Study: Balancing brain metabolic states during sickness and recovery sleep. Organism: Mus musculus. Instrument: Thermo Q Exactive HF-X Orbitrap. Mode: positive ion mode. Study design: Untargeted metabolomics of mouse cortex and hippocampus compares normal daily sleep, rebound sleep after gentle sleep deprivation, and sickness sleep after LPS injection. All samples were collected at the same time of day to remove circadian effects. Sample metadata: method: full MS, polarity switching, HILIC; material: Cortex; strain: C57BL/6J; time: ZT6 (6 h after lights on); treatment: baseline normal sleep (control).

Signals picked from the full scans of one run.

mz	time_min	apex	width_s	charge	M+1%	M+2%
124.0869	6.11	7.3e6	5	-	-	-
137.0457	6.13	1.5e7	3	-	-	-
118.0862	6.15	4.4e7	5	1	0	-
128.1069	6.15	6.9e6	10	-	-	-
114.0913	6.19	1.0e7	10	-	-	-
194.0845	6.19	9.4e6	5	1	8	-
124.0869	6.19	8.1e6	10	-	-	-
128.1068	6.21	7.4e6	20	-	-	-
92.1101	6.23	9.9e6	9	-	-	-
88.0756	6.25	8.2e6	11	-	-	-
137.0457	6.26	1.4e8	7	-	-	-
132.1018	6.26	4.7e7	12	-	-	-
149.0232	6.26	7.3e6	21	-	-	-
212.0948	6.28	1.2e8	6	-	-	-
86.0963	6.28	1.1e7	15	-	-	-
269.0875	6.30	3.9e7	12	1	10	1
137.0456	6.32	1.4e8	8	-	-	-
92.1101	6.32	1.5e7	11	-	-	-
118.0861	6.34	8.3e6	16	-	-	-
139.1189	6.36	6.4e7	15	1	0	-
132.1017	6.36	5.2e7	10	-	-	-
156.0719	6.40	3.7e7	5	-	-	-
150.0581	6.40	3.2e7	5	1	9	-
104.0704	6.41	1.7e7	15	-	-	-
138.0547	6.47	9.6e6	6	-	-	-
150.0582	6.53	6.4e7	12	1	0	4
133.0316	6.53	1.0e7	9	1	5	4
156.0719	6.55	9.8e7	11	1	0	5
138.0486	6.55	1.5e7	17	-	-	-
138.0547	6.55	1.2e7	7	1	6	-
194.0843	6.57	1.0e7	18	-	-	-
171.1126	6.57	8.8e6	33	-	-	-
88.0756	6.57	7.5e6	6	-	-	-
118.0861	6.57	7.1e6	5	-	-	-
133.0317	6.58	7.9e6	6	1	6	-
88.0756	6.62	7.6e6	10	-	-	-
138.0549	6.62	6.7e6	8	-	-	-
224.1127	6.64	6.7e6	9	1	7	-
118.0862	6.72	7.4e6	8	-	-	-
112.0504	6.77	8.1e6	5	-	-	-
104.0705	6.79	1.8e7	10	-	-	-
112.0505	6.87	3.0e7	6	1	4	-
244.0926	6.87	2.3e7	8	1	9	1
205.0971	6.87	2.0e7	10	1	10	1
188.0705	6.87	1.8e7	11	1	11	-
118.0862	6.89	7.6e6	10	-	-	-
112.0505	6.90	2.9e7	6	1	4	-
118.0862	6.94	1.1e7	3	-	-	-
171.1127	6.98	8.7e6	20	-	-	-
118.0861	7.02	3.6e7	5	-	-	-
72.0807	7.05	7.1e6	5	-	-	-
214.0906	7.05	6.7e6	28	-	-	-
118.0862	7.09	7.6e7	4	1	0	-
104.0705	7.11	1.6e7	6	-	-	-
118.0862	7.13	9.1e7	8	1	0	-
72.0807	7.13	1.1e7	8	1	4	-
212.0949	7.15	1.7e8	60	-	-	-
124.1000	7.15	5.7e7	8	-	-	-
130.0862	7.15	1.7e7	6	1	6	-
194.0845	7.15	1.2e7	32	-	-	-
171.1127	7.15	9.2e6	16	-	-	-
114.0913	7.15	8.5e6	16	-	-	-
214.0907	7.15	8.0e6	9	-	-	-
77.0912	7.15	7.9e6	10	-	-	-
124.1000	7.19	5.3e7	6	-	-	-
116.0706	7.20	1.8e7	3	-	-	-
124.0870	7.20	6.7e6	32	-	-	-
104.0705	7.22	2.0e7	10	-	-	-
122.0843	7.24	4.0e7	3	-	-	-
116.0705	7.26	1.2e8	3	-	-	-
122.0843	7.32	1.8e8	6	1	0	3
88.0756	7.34	7.0e6	11	-	-	-
116.0705	7.35	3.9e8	9	1	6	-
122.0842	7.35	2.7e8	5	1	0	-
70.0651	7.35	1.3e7	8	1	3	-
75.0755	7.35	7.6e6	6	-	-	-
121.0810	7.37	7.5e6	10	-	-	-
122.0842	7.41	2.5e8	6	-	-	-
118.0861	7.47	9.0e6	16	-	-	-
146.0811	7.47	7.5e6	8	1	7	-
170.0922	7.47	7.4e6	9	1	6	-
149.0232	7.49	6.4e6	26	-	-	-
88.0756	7.52	7.2e6	8	-	-	-
104.0705	7.56	2.6e7	10	-	-	-
114.0913	7.56	9.1e6	25	-	-	-
284.0984	7.60	1.7e7	10	1	10	1
104.0705	7.62	3.0e7	16	-	-	-
152.0566	7.62	1.9e7	9	1	5	-
194.0843	7.67	9.7e6	10	-	-	-
162.1122	7.69	6.0e8	10	1	0	1
163.1155	7.69	4.7e7	11	1	3	1
118.0860	7.69	8.5e6	4	-	-	-
138.0822	7.69	6.8e6	6	-	-	-
247.0573	7.71	9.2e6	10	1	5	-
144.0653	7.71	7.3e6	6	1	5	-
182.0810	7.73	7.3e7	8	1	10	-
136.0756	7.73	1.4e7	11	1	8	-
165.0544	7.73	1.2e7	7	1	9	-
212.0948	7.75	1.8e8	10	1	8	-
192.1081	7.75	8.2e7	8	-	-	-
161.0920	7.75	5.2e7	9	1	10	1
184.0877	7.75	4.4e7	11	1	8	1
145.0994	7.75	1.3e7	9	1	3	-
174.0846	7.75	1.2e7	8	-	-	-
160.1331	7.77	4.0e7	10	1	7	7
146.1174	7.79	7.4e7	8	1	8	-
145.0995	7.79	1.1e7	7	1	3	-
214.0906	7.81	7.4e6	77	-	-	-
174.0847	7.81	6.7e6	7	-	-	-
114.0913	7.84	8.6e6	7	-	-	-
118.0861	7.84	8.4e6	8	-	-	-
104.0705	7.90	2.6e7	14	-	-	-
104.0705	7.94	2.8e7	7	1	5	-
104.0705	7.99	3.0e7	10	1	5	-
118.0861	7.99	9.6e6	39	-	-	-
114.0913	7.99	8.6e6	21	-	-	-
88.0756	7.99	7.0e6	16	-	-	-
149.0232	7.99	6.4e6	62	-	-	-
175.1076	8.01	2.6e7	10	1	7	1
310.1127	8.09	3.0e7	10	1	12	1
292.1022	8.09	1.2e7	10	1	11	1
104.0705	8.11	2.5e7	5	-	-	-
274.0917	8.11	2.1e7	10	1	11	1
122.0810	8.11	1.2e7	10	1	5	-
332.0946	8.11	9.1e6	12	1	10	2
349.1170	8.18	7.7e6	19	1	11	4
171.1126	8.20	7.3e6	23	-	-	-
104.0705	8.28	3.1e7	13	-	-	-
88.0756	8.30	6.8e6	39	-	-	-
125.0758	8.33	2.5e7	4	-	-	-
126.0218	8.33	8.1e6	3	-	-	-
120.0654	8.37	1.7e8	7	1	5	1
102.0549	8.37	2.0e7	8	1	3	-
194.0844	8.37	7.9e6	36	-	-	-
102.0549	8.39	2.0e7	8	1	3	-
74.0600	8.39	7.8e6	10	1	3	-
177.0393	8.39	7.0e6	8	1	6	-
212.0949	8.41	1.7e8	36	-	-	-
125.0760	8.41	4.6e7	8	-	-	-
126.0218	8.43	1.8e8	4	-	-	-
114.0913	8.46	7.6e6	18	-	-	-
191.1025	8.48	7.8e6	8	1	7	-
104.1069	8.50	3.7e7	4	-	-	-
126.0335	8.50	6.9e6	14	-	-	-
167.0484	8.52	1.5e7	11	-	-	-
258.0749	8.52	9.2e6	6	-	-	-
143.0484	8.54	4.0e7	11	1	3	5
127.0212	8.54	7.5e6	11	-	-	-
126.0218	8.56	1.0e9	11	1	2	5
251.0364	8.56	1.3e8	10	1	4	8
258.1033	8.56	1.9e7	10	-	-	-
258.1422	8.56	1.7e7	10	1	8	-
501.0650	8.56	1.2e7	10	1	8	17
626.0795	8.56	1.1e7	11	-	-	-
132.0766	8.57	1.0e8	3	1	11	-
284.1060	8.57	1.5e7	10	1	9	-
376.0506	8.57	1.0e7	9	1	5	16
258.1097	8.59	3.0e9	10	1	9	1
104.1069	8.59	6.2e7	6	1	5	-
184.0732	8.59	2.4e7	9	1	6	-
362.0831	8.59	1.8e7	10	1	8	-
262.1025	8.59	1.3e7	9	2	16	-
124.9998	8.59	9.6e6	8	1	8	-
259.1072	8.59	8.1e6	11	-	-	-
126.0101	8.59	7.6e6	12	-	-	-
258.1200	8.63	1.1e7	10	-	-	-
132.0637	8.63	9.5e6	4	-	-	-
258.0971	8.63	6.4e6	9	-	-	-
389.1786	8.65	7.4e6	6	-	-	-
132.0765	8.70	6.3e9	7	-	-	-
132.0738	8.74	5.2e7	10	-	-	-
114.0661	8.74	3.0e7	14	-	-	-
132.0489	8.74	6.7e6	13	-	-	-
263.1458	8.76	2.0e8	9	1	7	-
132.0765	8.78	7.0e9	7	1	5	-
348.0697	8.78	2.1e8	12	-	-	-
133.0736	8.78	8.0e7	11	-	-	-
90.0549	8.78	6.1e7	13	-	-	-
479.1390	8.78	6.6e6	7	-	-	-
132.0639	8.82	5.6e7	14	1	6	-
132.0826	8.82	8.7e6	8	-	-	-
136.0615	8.82	8.5e6	12	-	-	-
132.0893	8.84	5.0e7	6	-	-	-
132.0656	8.84	3.7e7	6	-	-	-
349.0729	8.84	1.9e7	12	-	-	-
132.0806	8.84	1.9e7	8	-	-	-
132.0889	8.85	4.6e7	13	-	-	-
132.0795	8.85	4.3e7	4	1	11	9
132.0816	8.85	8.1e6	14	-	-	-
147.0762	8.87	7.7e7	3	-	-	-
130.0498	8.87	2.8e7	4	-	-	-
129.0658	8.89	9.5e7	7	1	4	-
212.0949	8.89	5.0e7	4	1	8	-
131.0533	8.91	9.6e6	3	-	-	-
217.1293	8.91	9.0e6	8	1	11	-
129.0657	8.93	5.2e7	4	1	8	-
179.0483	8.93	8.0e6	9	-	-	-
148.0602	8.93	7.1e6	3	-	-	-
308.0905	8.95	4.8e8	10	1	11	4
332.5612	8.95	5.6e7	9	2	23	-
